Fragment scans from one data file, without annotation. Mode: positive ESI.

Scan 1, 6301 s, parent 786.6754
mz|RA
786.6666|35
603.5368|24
369.3503|37
184.0734|176
100.1119|999
86.0600|43
83.0853|31

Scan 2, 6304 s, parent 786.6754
mz|RA
786.6691|49
369.3484|72
319.2236|41
185.0719|31
184.0718|271
169.0987|21
101.1157|22
100.1118|999
86.0590|35
83.0856|26
55.0543|22

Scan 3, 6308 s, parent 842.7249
mz|RA
792.9980|27
783.5234|114
640.5782|25
638.8261|40
601.4995|40
549.4803|33
545.4451|32
515.4055|49
463.2229|32
441.2896|41
439.2131|104
388.9820|56
206.0190|89
200.9524|49
179.1003|48
60.0824|75
47.0701|70
46.0661|999

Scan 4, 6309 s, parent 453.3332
mz|RA
453.3343|229
408.7833|49
379.7775|29
363.7884|93
327.0361|22
318.7879|225
289.7878|114
274.7927|43
273.7874|112
262.8502|29
220.9315|22
188.0399|30
187.0825|25
187.0354|999
172.8594|45
90.9783|53

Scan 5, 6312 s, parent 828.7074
mz|RA
811.5684|71
768.7687|75
751.8552|67
742.6925|33
650.5276|37
646.4771|109
645.4687|75
603.5324|168
534.2936|64
456.3438|57
414.1504|243
410.8699|30
368.1380|66
284.2908|26
191.1390|42
184.0686|67
128.1107|93
46.0660|999

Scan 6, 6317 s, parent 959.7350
mz|RA
959.7449|999
947.2137|60
922.2254|25
900.7141|52
899.7035|307
831.0154|30
794.6016|28
753.9815|26
675.4634|51
670.5418|52
650.5226|41
627.5381|28
344.1799|55
343.2254|36
301.8756|24
297.2844|36
286.9908|75
46.0645|70

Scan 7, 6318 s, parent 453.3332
mz|RA
453.3279|315
408.7866|284
363.7864|173
319.7983|24
318.7911|404
299.9150|46
274.8015|112
273.7896|115
262.8535|58
253.9427|72
188.1528|23
187.0351|999
183.0184|30
90.9760|39
81.0696|36

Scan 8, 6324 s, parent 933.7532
mz|RA
933.7418|999
918.5477|36
874.7189|23
874.6482|22
873.6920|130
656.5812|30
651.4415|25
647.8388|51
627.5350|79
611.5471|38
606.5439|55
604.5344|44
564.4569|26
323.1940|58
286.9904|147
100.1109|45
86.0593|72
82.0545|27

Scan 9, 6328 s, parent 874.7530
mz|RA
874.7529|999
843.5735|85
825.6928|171
806.6380|120
806.5479|150
806.5025|75
747.4894|96
615.5048|89
595.8507|80
547.4602|76
319.2987|79
279.2198|108
248.0647|116
101.1158|220
100.1111|431
91.0553|83
81.0714|157
71.0847|133

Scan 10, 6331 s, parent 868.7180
mz|RA
868.7087|999
841.4385|40
838.5281|26
800.6445|43
760.8483|58
687.8326|45
599.4887|35
587.4586|29
577.5172|65
559.3015|44
551.5052|40
549.4905|48
438.1920|58
381.3062|30
229.1114|28
151.1065|31
117.0712|26
46.0654|882

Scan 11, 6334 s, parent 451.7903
mz|RA
406.7868|464
395.1857|185
377.7877|237
364.9413|167
361.7963|417
339.0566|197
317.8025|999
316.8540|48
316.7961|676
311.2584|107
272.8109|163
271.1711|110
216.1252|614
164.9243|167
148.9737|372
122.0866|103
122.0641|799
45.0340|549

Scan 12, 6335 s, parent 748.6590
mz|RA
730.7354|105
680.9791|34
636.5624|64
635.3724|128
602.7183|24
544.8253|103
476.8470|85
466.8836|67
340.9224|68
226.9434|121
189.0865|159
119.0822|86
86.0968|999

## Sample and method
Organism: Homo sapiens
Acquired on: 6545 Q-TOF LC/MS
Study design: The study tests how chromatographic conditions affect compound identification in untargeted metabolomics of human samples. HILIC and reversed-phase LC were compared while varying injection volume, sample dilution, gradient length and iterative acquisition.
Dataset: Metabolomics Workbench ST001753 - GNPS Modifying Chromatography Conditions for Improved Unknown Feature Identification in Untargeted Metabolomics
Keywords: GNPS
